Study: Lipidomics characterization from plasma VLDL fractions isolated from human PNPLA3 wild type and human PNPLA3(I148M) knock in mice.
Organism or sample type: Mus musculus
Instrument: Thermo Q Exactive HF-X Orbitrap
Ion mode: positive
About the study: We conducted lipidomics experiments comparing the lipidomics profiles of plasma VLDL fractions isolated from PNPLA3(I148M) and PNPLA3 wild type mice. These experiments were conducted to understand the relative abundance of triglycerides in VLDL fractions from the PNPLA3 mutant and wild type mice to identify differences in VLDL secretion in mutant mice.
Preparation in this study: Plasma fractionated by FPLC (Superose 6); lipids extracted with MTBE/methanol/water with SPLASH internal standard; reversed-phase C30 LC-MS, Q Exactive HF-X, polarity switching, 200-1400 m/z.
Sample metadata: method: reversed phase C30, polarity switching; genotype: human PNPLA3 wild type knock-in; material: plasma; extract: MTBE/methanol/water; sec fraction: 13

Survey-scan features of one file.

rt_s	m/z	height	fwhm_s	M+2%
750	257.1360	1.4e5	45	-
750	733.5545	1.4e5	20	-
750	266.1386	1.2e5	12	-
750	356.2853	1.1e5	5	-
751	245.1720	1.6e5	42	-
751	295.2128	1.3e5	24	-
751	219.0859	1.1e5	14	-
752	226.9515	2.3e5	14	-
752	235.1916	1.4e5	18	-
752	228.1456	1.3e5	35	-
752	337.1379	1.0e5	38	-
753	274.2014	1.7e5	49	-
753	330.0313	1.6e5	42	-
753	343.0449	1.3e5	42	-
753	229.1046	1.2e5	20	-
753	230.1752	1.0e5	21	-
754	255.1450	1.4e5	186	-
754	354.2848	1.1e5	6	-
755	272.1550	2.0e5	128	-
755	804.5526	1.9e5	10	-
755	277.0693	1.7e5	48	-
755	255.0750	1.3e5	42	-
755	328.2845	1.0e5	9	-
755	306.0313	1.0e5	13	-
756	353.2296	1.1e5	9	-
757	585.4772	1.6e5	46	-
758	255.1062	3.3e5	42	-
758	405.1255	1.9e5	36	-
758	319.2843	1.5e5	49	-
758	378.3208	1.3e5	9	-
758	313.1167	1.2e5	27	-
758	506.5131	1.1e5	16	-
759	297.1671	1.3e5	46	-
759	340.3322	1.0e5	14	-
760	546.2857	1.1e5	20	-
761	231.1451	2.3e5	407	-
761	776.5737	1.1e5	8	-
762	294.9389	1.1e5	6	-
762	222.1349	1.1e5	28	-
763	651.5670	2.5e5	28	-
763	356.9093	1.4e5	22	-
763	689.5244	1.1e5	19	-
763	235.1915	1.0e5	16	-
765	228.1168	1.1e5	27	-
765	207.0854	1.3e5	40	-
765	209.1649	1.0e5	21	-
766	251.1501	2.8e5	337	-
766	216.1456	1.4e5	37	-
766	414.2697	1.3e5	10	-
766	759.6759	1.2e5	13	-
766	343.2244	1.1e5	29	-
768	780.5516	3.9e5	9	-
768	229.1547	1.9e5	342	-
768	329.0291	1.5e5	44	-
768	266.1474	1.3e5	8	-
769	275.2775	1.4e5	30	-
769	385.2926	1.3e5	38	-
769	339.2139	1.3e5	38	-
770	466.4049	2.3e5	45	-
770	563.5337	1.6e5	43	-
770	717.6141	1.4e5	46	-
770	432.2381	1.2e5	6	-
770	254.1692	1.2e5	10	-
770	294.2277	1.1e5	33	-
770	353.9360	1.1e5	4	-
771	293.1721	1.4e5	39	-
772	302.2336	1.4e5	47	-
773	248.1241	2.1e5	84	-
773	210.1602	1.5e5	31	-
773	683.4904	1.4e5	13	-
773	778.5555	1.4e5	16	-
773	267.1930	1.3e5	35	-
773	256.1907	1.3e5	40	-
773	224.9340	1.2e5	19	-
773	546.2852	1.0e5	16	-
773	737.5104	2.0e5	17	-
773	765.5389	1.2e5	12	-
773	542.4268	1.2e5	31	-
774	699.6403	2.0e5	16	-
774	457.2773	1.9e5	45	-
774	203.1504	1.1e5	21	-
775	777.5516	1.7e5	19	-
775	722.5017	1.4e5	12	-
775	240.1899	1.2e5	32	-
775	295.2492	1.2e5	33	-
776	708.5125	4.5e5	13	-
776	736.5069	3.9e5	17	-
776	819.5541	2.1e5	17	-
776	269.1972	1.5e5	233	-
776	209.1648	1.2e5	12	-
776	214.1802	1.2e5	42	-
776	766.5396	1.2e5	9	-
776	307.1878	1.1e5	8	-
776	215.1754	1.1e5	15	-
777	792.5425	2.6e5	17	-
777	834.5741	1.7e5	17	-
777	496.3849	1.2e5	25	-
778	727.4658	3.8e5	23	-
778	701.4103	2.7e5	18	-
778	838.5953	2.0e5	21	-
778	335.2190	1.3e5	33	-
778	306.0313	1.2e5	22	-
778	381.3405	1.0e5	4	-
779	776.5473	3.2e5	17	-
779	665.6009	1.3e5	21	-
779	607.3917	1.1e5	8	-
780	833.5703	3.0e5	17	-
780	210.0986	1.0e5	5	-
780	249.1462	1.0e5	4	-
780	295.2241	1.4e5	41	-
780	208.1333	1.2e5	11	-
780	295.2128	1.1e5	9	-
781	666.4636	2.2e5	21	-
781	722.5286	2.1e5	18	-
781	279.1814	1.5e5	237	-
781	211.1441	1.1e5	7	-
782	210.1602	1.1e5	8	-
783	254.1610	1.5e5	47	-
783	294.9388	1.1e5	8	-
785	251.2230	1.2e5	45	-
785	512.3015	1.2e5	5	-
786	837.5924	4.5e5	26	-
786	344.1761	2.0e5	62	-
786	601.4721	1.7e5	45	-
786	258.1561	1.7e5	10	-
786	333.2400	1.5e5	12	-
786	230.1751	1.3e5	17	-
786	267.1930	1.1e5	6	-
787	760.6688	3.1e5	7	-
787	733.5072	2.2e5	27	-
787	211.1805	1.9e5	132	-
787	248.1353	1.7e5	65	-
787	542.4273	1.5e5	10	-
787	722.5904	3.3e5	31	-
787	786.6842	2.8e5	16	-
787	721.5078	2.7e5	18	-
787	297.1220	2.1e5	124	-
787	211.0927	1.9e5	90	-
787	745.6921	1.6e5	9	-
787	226.0992	1.3e5	41	-
788	223.0701	3.6e5	5	-
788	454.3135	2.5e5	4	-
788	265.1658	1.9e5	107	-
788	265.2387	1.8e5	53	-
788	912.5830	1.8e5	7	-
788	268.1023	1.6e5	13	-
788	266.1727	1.4e5	17	-
789	224.9361	3.3e5	12	-
789	891.6541	2.8e5	6	-
789	354.3367	2.6e5	20	-
789	381.1493	2.4e5	12	-
789	213.0982	1.9e5	132	-
789	301.4880	1.3e5	7	-
790	743.6773	2.6e5	18	-
790	761.6889	2.3e5	7	-
790	242.0348	2.1e5	20	-
791	730.6653	4.1e5	12	-
791	797.6503	3.8e5	6	-
791	791.5698	3.6e5	7	-
791	745.6931	2.4e5	9	-
791	432.2805	2.4e5	18	-
791	1141.9071	2.4e5	5	-
791	396.2840	1.9e5	13	-
791	747.5654	1.3e5	53	-
792	753.2475	3.5e5	9	-
792	708.4946	3.0e5	13	-
792	279.1064	2.8e5	12	-
792	911.5723	2.7e5	10	-
792	1152.9061	1.9e5	4	-
792	292.0141	1.2e5	14	-
793	739.5729	4.4e5	19	-
793	770.6909	2.6e5	19	-
793	814.7163	2.5e5	18	-
793	430.3642	2.0e5	19	-
793	550.5393	1.9e5	261	-
793	859.7604	1.7e5	11	-
794	725.6890	3.1e5	14	-
794	517.2567	2.0e5	64	-
794	265.0909	1.9e5	20	-
794	420.3320	1.6e5	91	-
794	244.1405	1.6e5	77	-
794	645.4988	1.4e5	48	-
794	659.6046	1.9e5	41	-
794	721.5082	1.7e5	9	-
794	313.1619	1.5e5	108	-
795	759.6723	3.6e5	15	-
795	744.6744	2.0e5	30	-
795	740.5783	1.9e5	21	-
795	786.5920	1.5e5	5	-
796	808.5862	2.7e5	9	-
796	735.6377	2.7e5	8	-
796	689.6439	1.5e5	29	-
796	279.1572	1.4e5	16	-
796	281.1722	1.4e5	73	-
796	228.1456	1.3e5	75	-
796	343.0448	1.1e5	11	-
797	665.5991	1.4e5	23	-
798	706.5946	1.3e5	13	-
798	392.2879	1.1e5	22	-
798	736.5078	1.0e5	5	-
799	713.6559	2.2e5	16	-
799	810.6005	1.7e5	8	-
799	293.1722	1.4e5	67	-
799	536.6136	1.4e5	10	-
799	429.3189	1.3e5	26	-
799	802.4994	1.3e5	5	-
799	776.5528	1.1e5	6	-
799	201.1235	1.1e5	25	-
800	353.1932	1.3e5	5	-
800	216.1595	1.2e5	25	-
800	249.1462	1.1e5	9	-
800	271.1765	1.1e5	15	-
801	717.6141	1.6e5	28	-
801	245.1359	1.3e5	7	-
801	340.3320	1.1e5	8	-
802	274.2014	1.6e5	174	-
802	293.2085	1.3e5	11	-
802	203.1504	1.1e5	23	-
802	372.2799	1.1e5	9	-
803	1072.3072	1.6e5	4	-
803	637.6250	1.3e5	92	-
803	682.5408	3.3e5	8	-
803	541.4512	1.5e5	73	-
803	266.1476	1.3e5	8	-
803	337.1378	1.1e5	8	-
803	356.9092	1.1e5	8	-
804	542.4270	1.3e5	69	-
804	295.2244	1.2e5	66	-
804	241.0697	1.0e5	32	-
805	233.1537	1.4e5	60	-
805	263.1495	1.0e5	5	-
807	338.1080	2.0e5	85	-
807	277.2021	1.2e5	26	-
807	551.2410	1.1e5	12	-
807	302.3054	1.1e5	36	-
808	668.6185	2.4e5	17	-
808	796.5856	1.6e5	10	-
808	295.2128	1.2e5	21	-
809	339.1393	1.7e5	74	-
809	381.3405	1.1e5	13	-
809	570.5478	1.1e5	6	-
809	249.1462	1.0e5	6	-
810	733.5488	2.9e5	8	-
810	710.5610	2.7e5	7	-
810	295.2492	1.2e5	66	-
810	747.5666	1.2e5	21	-
810	305.0292	1.1e5	10	-
810	241.0956	1.1e5	17	-
810	208.1333	1.1e5	11	-
811	344.0471	1.3e5	62	-
811	333.2398	1.2e5	30	-
811	335.2192	1.2e5	5	-
811	243.0195	1.1e5	17	-
811	341.1571	1.0e5	15	-
811	629.5031	1.0e5	14	-
812	275.2775	1.2e5	54	-
812	240.1900	1.1e5	32	-
813	546.2857	1.1e5	27	-
813	302.2338	1.4e5	26	-
813	421.3520	1.3e5	69	-
813	216.1457	1.2e5	64	-
813	212.1758	1.2e5	5	-
814	780.6358	3.0e5	20	-
814	267.1930	1.3e5	79	-
814	309.1671	1.1e5	10	-
815	252.1810	1.8e5	105	-
815	306.0313	1.1e5	20	-
816	220.9346	1.1e5	30	-
816	204.1240	1.1e5	10	-
816	264.1811	1.1e5	15	-
817	228.1169	1.1e5	48	-
817	224.9359	1.0e5	13	-
818	307.2490	1.2e5	37	-
818	230.1752	1.1e5	19	-
818	496.3851	1.1e5	22	-
819	278.1602	1.1e5	13	-
819	266.1478	1.0e5	5	-
820	249.1464	1.1e5	4	-
821	255.1450	1.4e5	95	-
821	241.0957	1.3e5	30	-
821	378.3209	1.1e5	23	-
822	772.5863	2.1e5	11	-
822	768.5913	1.5e5	9	-
822	337.1380	1.4e5	62	-
822	381.3406	1.1e5	9	-
823	364.3056	1.2e5	60	-
823	329.0293	1.1e5	8	-
823	293.1969	1.0e5	16	-
824	250.1298	1.1e5	15	-
824	238.1662	1.0e5	4	-
825	330.0314	1.2e5	49	-
826	704.5221	1.4e5	17	-
828	730.6859	3.5e5	16	-
828	801.7208	2.0e5	15	-
828	737.6448	1.7e5	13	-
828	245.1721	1.6e5	72	-
828	204.1240	1.1e5	7	-
829	239.0802	1.2e5	17	-
829	679.6350	1.1e5	50	-
830	294.9389	1.4e5	26	-
830	512.3013	1.3e5	39	-
831	715.6673	4.3e5	16	-
831	658.5417	2.5e5	6	-
832	693.6876	3.8e5	15	-
832	211.1441	1.2e5	50	-
832	291.2537	1.2e5	43	-
832	629.5039	1.1e5	15	-
832	287.1828	1.0e5	14	-
833	306.0314	1.0e5	9	-
834	393.3372	2.9e5	5	-
834	209.1649	1.5e5	161	-
834	335.2191	1.1e5	46	-
835	688.5213	2.2e5	230	-
835	366.1394	1.4e5	170	-
835	682.4874	1.1e5	8	-
836	476.3071	1.1e5	41	-
836	235.1186	1.0e5	10	-
837	265.0907	1.2e5	9	-
837	249.1462	1.0e5	32	-
838	477.4784	2.7e5	117	-
838	321.2037	1.2e5	19	-
838	219.0859	1.2e5	43	-
838	487.3614	1.1e5	4	-
839	557.4460	1.4e5	92	-
839	235.1915	1.1e5	48	-
840	279.1576	1.4e5	76	-
840	518.5147	1.3e5	23	-
840	295.2129	1.1e5	27	-
841	578.5705	1.0e5	5	-
842	245.1362	1.3e5	64	-
842	240.1531	1.3e5	68	-
843	604.5515	1.3e5	15	-
843	216.1595	1.1e5	25	-
843	201.1235	1.0e5	16	-
843	576.5567	1.4e5	17	-
843	605.5987	1.2e5	20	-
843	343.0450	1.2e5	58	-
843	339.2141	1.2e5	69	-
843	429.3188	1.2e5	21	-
843	305.0291	1.1e5	6	-
843	353.2300	1.0e5	7	-
843	207.1493	1.0e5	9	-
844	240.1706	1.2e5	64	-
845	328.2847	1.1e5	20	-
845	264.1811	1.1e5	19	-
847	226.0992	1.3e5	69	-
847	356.9093	1.1e5	7	-
848	782.5683	1.4e5	10	-
848	311.2559	1.2e5	26	-
849	240.1809	1.2e5	65	-
849	309.1673	1.1e5	34	-
850	689.6443	1.1e5	16	-
850	238.1661	1.1e5	4	-
850	203.1504	1.4e5	34	-
850	258.1561	1.3e5	12	-
850	241.0697	1.2e5	27	-
850	595.5236	1.2e5	47	-
850	761.6719	1.1e5	7	-
850	215.1390	1.0e5	10	-
851	214.1802	1.3e5	75	-
853	227.1005	1.3e5	74	-
853	266.1728	1.3e5	67	-
853	268.1021	1.1e5	32	-
855	792.5543	1.9e5	6	-
855	263.1866	1.2e5	36	-
855	220.9346	1.2e5	9	-
855	330.0313	1.1e5	5	-
855	487.3609	1.0e5	16	-
855	329.0292	1.0e5	25	-
856	634.5410	4.0e5	7	-
856	405.1256	1.8e5	68	-
856	372.2801	1.0e5	15	-
857	551.2409	1.3e5	13	-
857	339.0515	1.2e5	7	-
857	409.3720	1.0e5	7	-
859	515.4134	3.0e5	6	-
859	408.3322	1.4e5	11	-
860	295.2128	1.1e5	15	-
861	716.5525	1.8e5	238	-
861	645.4984	1.3e5	15	-
861	210.1699	1.1e5	16	-
861	222.1713	1.1e5	10	-
861	629.5037	1.0e5	9	-
862	537.5360	3.3e5	16	-
862	266.1476	1.1e5	11	-
862	353.2297	1.1e5	6	-
863	559.5181	2.1e5	14	-
863	356.9094	1.2e5	11	-
863	294.9389	1.2e5	11	-
863	832.5839	1.0e5	9	-
864	790.5897	1.6e5	75	-
864	251.1254	1.4e5	70	-
864	836.6168	1.2e5	17	-
864	730.6829	1.2e5	4	-
864	217.1197	1.0e5	9	-
865	323.1827	1.6e5	76	-
865	241.0956	1.4e5	14	-
865	229.1048	1.1e5	10	-
865	246.2428	1.3e5	75	-
865	432.2383	1.0e5	10	-
